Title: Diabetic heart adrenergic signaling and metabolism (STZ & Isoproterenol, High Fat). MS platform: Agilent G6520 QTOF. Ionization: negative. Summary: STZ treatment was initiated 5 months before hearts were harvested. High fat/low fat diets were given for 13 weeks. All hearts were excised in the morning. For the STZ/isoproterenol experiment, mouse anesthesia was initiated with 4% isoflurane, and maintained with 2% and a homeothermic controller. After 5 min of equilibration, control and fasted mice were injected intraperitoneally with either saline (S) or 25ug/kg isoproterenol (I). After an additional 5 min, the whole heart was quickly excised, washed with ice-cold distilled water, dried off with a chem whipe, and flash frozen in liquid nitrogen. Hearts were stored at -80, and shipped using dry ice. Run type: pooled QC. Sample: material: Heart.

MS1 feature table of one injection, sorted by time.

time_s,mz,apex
481,203.090,8.6e2
482,539.117,1.6e3
482,764.493,1.1e3
482,319.158,1.0e3
482,772.492,9.6e2
482,289.043,8.2e2
483,856.523,8.4e2
484,575.459,2.7e3
484,285.091,2.4e3
484,642.536,1.2e3
484,752.517,9.9e2
484,800.530,9.6e2
485,343.159,2.3e3
485,738.479,1.3e3
485,658.549,1.1e3
486,592.340,1.3e3
486,258.909,9.0e2
486,682.560,8.2e2
487,329.225,2.0e3
487,895.541,1.8e3
487,211.068,1.5e3
487,830.482,1.5e3
487,319.161,1.5e3
487,806.521,9.9e2
488,965.967,1.7e3
488,330.951,1.3e3
488,865.547,1.2e3
488,116.955,9.4e2
488,165.043,9.2e2
489,183.952,3.5e3
489,182.037,3.1e3
489,328.948,2.3e3
490,600.473,1.5e3
490,635.186,1.2e3
490,917.553,8.5e2
491,882.539,2.1e3
491,580.948,1.4e3
491,475.939,1.3e3
491,657.552,1.1e3
491,932.555,1.1e3
492,872.509,1.5e3
492,211.120,1.2e3
492,909.536,1.1e3
492,401.932,1.1e3
492,804.535,9.2e2
492,840.539,9.0e2
493,564.975,4.5e3
493,711.957,1.4e3
493,871.536,1.0e3
493,560.964,8.5e2
493,929.539,8.3e2
494,421.208,2.2e3
495,881.538,4.4e3
495,598.475,2.9e3
495,433.956,1.5e3
495,275.136,1.3e3
495,562.494,1.3e3
495,236.081,1.2e3
495,937.976,1.0e3
495,836.978,9.1e2
495,896.548,8.4e2
496,180.024,3.6e3
496,814.996,2.8e3
496,558.967,2.3e3
496,419.976,2.1e3
496,418.985,1.4e3
496,915.555,1.0e3
496,211.067,9.8e2
496,208.060,9.1e2
496,689.985,9.0e2
497,907.553,2.5e3
497,830.970,9.4e2
498,410.111,2.1e3
498,931.551,1.9e3
498,391.268,1.6e3
498,917.559,1.2e3
498,145.981,1.1e3
498,292.973,9.8e2
498,820.517,8.5e2
499,1065.017,1.5e3
499,390.155,1.2e3
499,991.919,8.6e2
500,1190.032,9.1e2
500,135.035,8.8e2
500,875.528,8.7e2
501,237.079,3.6e3
501,808.987,1.7e3
501,940.006,1.4e3
501,408.131,1.2e3
501,933.565,1.0e3
501,184.088,9.9e2
501,913.520,8.7e2
502,629.155,1.3e3
502,288.961,1.0e3
503,536.985,3.5e3
503,273.990,8.7e2
503,227.190,8.5e2
504,423.078,4.0e3
504,898.517,8.7e2
504,810.988,8.2e2
505,912.020,1.5e3
505,872.504,1.1e3
506,341.070,1.8e3
507,202.098,1.7e3
507,192.052,1.6e3
507,422.080,1.3e3
507,870.532,1.1e3
507,1150.072,9.1e2
508,231.113,1.3e3
509,787.008,2.0e3
509,896.550,8.7e2
510,1025.050,1.2e3
510,879.065,8.7e2
512,1190.063,1.0e3
514,1147.563,8.2e2
516,1023.986,3.1e3
516,210.033,2.3e3
516,1065.046,1.0e3
517,285.091,9.0e2
519,627.041,2.5e3
520,1062.083,3.5e3
520,1149.067,1.7e3
520,514.262,1.1e3
520,870.531,8.7e2
521,503.026,2.7e3
521,1074.571,9.4e2
521,999.577,8.8e2
522,1147.070,3.6e3
522,1001.887,1.2e3
523,1002.075,2.7e3
523,375.023,2.5e3
523,999.895,1.1e3
523,1127.592,1.0e3
523,959.950,9.7e2
523,1138.073,8.6e2
524,1125.587,4.4e3
524,228.149,2.9e3
524,172.088,1.7e3
524,158.074,1.1e3
524,130.079,8.5e2
525,1199.084,3.3e3
525,1189.093,3.1e3
525,1063.082,3.1e3
525,879.059,1.5e3
525,1190.075,1.4e3
525,64.966,8.8e2
526,502.031,4.0e3
526,1137.077,2.2e3
526,628.039,1.8e3
526,1146.572,1.1e3
526,936.576,8.3e2
527,1124.590,4.4e3
527,1074.073,1.0e3
527,754.050,1.0e3
528,1197.585,4.2e3
528,1024.054,1.8e3
528,880.058,8.3e2
529,1135.079,3.9e3
529,1072.573,1.7e3
530,1148.066,4.4e3
530,1135.580,2.3e3
530,1189.592,1.9e3
530,1137.576,1.2e3
531,1022.059,4.0e3
531,1045.986,3.5e3
531,1073.572,2.0e3
532,376.018,3.2e3
532,900.041,2.0e3
532,282.242,9.5e2
533,775.031,2.3e3
534,121.022,4.5e3
534,1073.076,1.3e3
534,1150.061,1.1e3
538,1082.577,1.6e3
538,217.096,8.7e2
539,959.571,3.0e3
539,888.497,8.2e2
540,206.000,3.5e3
540,1147.573,1.1e3
541,796.014,1.7e3
541,525.007,1.2e3
541,74.020,9.9e2
542,1168.049,4.0e3
543,173.108,2.7e3
543,887.493,1.4e3
543,363.061,1.0e3
543,546.989,9.7e2
543,554.120,8.8e2
544,1190.032,2.9e3
544,265.035,1.4e3
544,830.968,1.1e3
544,282.240,9.2e2
545,176.030,4.5e3
546,457.975,1.2e3
546,312.999,1.2e3
546,885.518,1.2e3
546,282.238,1.1e3
546,1105.562,9.7e2
547,1086.999,4.3e3
547,961.990,4.2e3
